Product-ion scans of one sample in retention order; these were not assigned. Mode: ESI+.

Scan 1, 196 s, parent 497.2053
Ion m/z	Rel. Int. [%]
125.0586	11
151.0395	100
152.0435	10
153.0544	11
154.0613	8
169.0506	29
170.0494	4
184.0720	4
185.0805	35
185.1215	4
186.0849	5
227.0875	4
253.0740	5
295.0775	19
296.0827	5
297.1535	8
298.1563	4
313.0901	28
314.0980	7
337.1041	5
338.1223	5
490.7474	3
495.2713	3

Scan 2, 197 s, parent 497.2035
Ion m/z	Rel. Int. [%]
123.0401	6
127.0405	5
129.1053	5
139.0367	9
141.0541	5
145.0513	5
151.0396	100
153.0525	8
167.0711	4
169.0505	21
185.0802	40
193.1599	5
209.0818	4
211.0551	11
233.0766	4
239.0872	5
253.0681	6
275.0929	7
279.1205	5
290.1472	5
293.1014	4
295.0804	9
296.0870	4
305.1093	4
307.1101	4
311.1083	4
312.0629	4
313.0894	37
314.0878	5
337.1020	12
338.1078	6
357.0733	5
461.2035	5
489.5063	5
495.1741	4
495.2543	6

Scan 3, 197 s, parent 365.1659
Ion m/z	Rel. Int. [%]
121.0313	49
139.1104	39
143.0683	39
147.0842	51
163.0744	71
165.0846	41
175.0769	49
182.0827	43
183.1144	39
191.1838	43
203.0910	41
206.1340	39
215.0925	43
217.0823	45
229.0786	69
233.1924	41
243.0991	41
243.1951	47
247.0799	39
249.1468	49
251.1264	73
267.1542	45
291.1963	43
303.0361	41
307.1582	41
309.1729	69
309.2105	100
318.2182	51
327.2320	41
333.0054	43
343.6653	39
345.2113	39
346.9127	47
347.1472	39
363.1458	41
363.1850	59

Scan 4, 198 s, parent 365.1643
Ion m/z	Rel. Int. [%]
97.0708	27
109.0665	23
121.0389	27
125.0938	25
131.0833	25
141.0895	22
148.0526	26
158.0173	26
167.0706	23
167.0989	25
169.0889	24
184.1732	27
185.0998	29
205.0775	25
209.1393	31
211.1031	26
243.0998	25
251.1241	100
252.1264	33
263.0850	23
263.1513	25
280.7171	25
283.1524	23
284.1452	24
284.8595	31
293.1367	27
302.1023	25
304.2035	26
305.1475	26
309.1726	38
331.1901	27
346.1909	26
347.1672	24
348.1543	24
349.0414	25
363.1736	70

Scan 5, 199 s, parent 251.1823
Ion m/z	Rel. Int. [%]
95.0521	74
104.0580	67
107.0874	54
125.0626	64
136.0786	49
139.1057	54
146.1092	54
147.0816	51
157.1138	59
160.1186	49
163.1137	79
175.0400	59
175.1347	56
177.0739	56
180.0014	49
187.1069	59
191.0463	85
193.1184	56
200.9997	56
207.1400	56
215.1105	56
215.1420	100
217.1853	54
220.0839	72
223.0935	46
233.1225	51
233.1521	59
235.0511	56
247.0810	62
249.1106	87
249.1467	95

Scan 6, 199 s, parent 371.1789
Ion m/z	Rel. Int. [%]
105.0699	18
115.0555	21
121.0641	16
123.0443	28
124.0513	21
161.0596	23
167.0696	100
168.0744	33
175.0762	31
178.0780	13
187.0766	42
189.0691	16
190.0761	15
191.0671	20
199.0728	13
202.0844	14
203.0838	13
207.0781	14
215.0914	18
218.0703	17
227.1280	17
275.0827	12
281.1167	18
289.0883	15
295.0938	24
309.1090	30
310.1162	14
321.1109	40
322.1191	16
326.1111	40
341.1374	89
342.1458	19
353.1368	24
368.2126	21
369.1511	16
371.1756	25

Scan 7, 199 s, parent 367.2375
Ion m/z	Rel. Int. [%]
195.0981	4
243.0983	4
251.1229	12
349.2010	4
365.1369	100
365.1924	8

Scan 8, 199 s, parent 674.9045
Ion m/z	Rel. Int. [%]
94.0738	9
117.0703	9
129.0674	9
137.0963	10
153.0927	9
163.0773	18
186.1247	16
206.1283	10
207.1486	9
216.1113	10
221.1158	9
307.1128	9
314.1983	9
315.1223	16
333.1613	14
335.1884	16
337.1067	71
337.1638	14
347.1644	9
349.1900	12
361.1599	15
362.1328	9
365.1342	100
385.2439	9
396.2321	18
441.2118	9
467.8064	12
470.7955	11
505.1838	11
505.2866	9
580.5341	9
584.3427	11
632.2775	11
662.8594	11
663.4431	11
672.5847	10

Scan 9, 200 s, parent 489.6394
Ion m/z	Rel. Int. [%]
110.0710	30
129.1051	12
132.1024	100
133.1039	23
143.1064	11
151.0407	15
153.1076	13
166.0657	11
175.0716	12
221.1088	11
228.1708	17
231.1709	27
253.0936	19
257.0988	14
329.1923	15
337.1953	26
352.1591	13
364.1750	11
371.1973	22
411.7284	12
412.7012	12
430.9016	11
436.8942	18
439.9036	19
440.2366	21
447.7466	11
480.2176	17
484.2596	11
484.9419	12
487.2347	13

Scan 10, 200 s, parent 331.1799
Ion m/z	Rel. Int. [%]
105.0341	30
129.0788	7
149.0597	100
150.0623	15
151.0769	22
163.0788	10
165.0665	10
169.0657	16
182.0735	9
189.0910	14
190.0999	8
193.0660	9
193.1019	7
194.0750	9
197.0657	11
201.1238	11
210.0661	8
213.0853	8
222.0646	8
223.0726	8
227.0710	11
227.1097	8
228.0837	8
238.0663	9
253.1218	7
255.1003	29
256.1087	11
270.1196	10
277.1792	13
281.1183	17
285.1119	16
286.1133	11
287.1265	23
288.1310	13
313.1434	15
314.1470	9

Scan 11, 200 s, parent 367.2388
Ion m/z	Rel. Int. [%]
107.0895	3
163.0795	3
185.1134	5
221.0909	3
233.0771	4
243.0979	4
251.1252	17
262.9754	3
271.1073	3
293.1333	6
309.1682	4
365.1361	100
365.1956	11

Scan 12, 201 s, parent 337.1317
Ion m/z	Rel. Int. [%]
91.0574	8
105.0338	11
130.9877	10
133.9763	9
137.0568	17
139.0776	11
157.0765	9
160.9928	8
183.0982	10
187.1096	9
191.1398	10
198.0818	9
211.0614	9
211.0961	9
212.0823	11
216.1406	9
221.0813	21
249.1248	9
254.1076	10
257.0636	9
275.1322	10
277.0729	9
282.1747	11
291.1691	10
292.2217	10
295.1109	8
301.1527	11
304.1619	10
309.8996	9
312.1823	9
313.2124	8
319.1800	19
335.1438	27
335.1816	100
335.2476	10
335.2767	9

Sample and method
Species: Homo sapiens
MS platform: maXis
Preparation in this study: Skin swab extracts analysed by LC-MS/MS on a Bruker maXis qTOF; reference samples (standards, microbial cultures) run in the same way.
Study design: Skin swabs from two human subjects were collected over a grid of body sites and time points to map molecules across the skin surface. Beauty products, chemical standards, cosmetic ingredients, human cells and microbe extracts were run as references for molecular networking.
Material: skin swab
Project: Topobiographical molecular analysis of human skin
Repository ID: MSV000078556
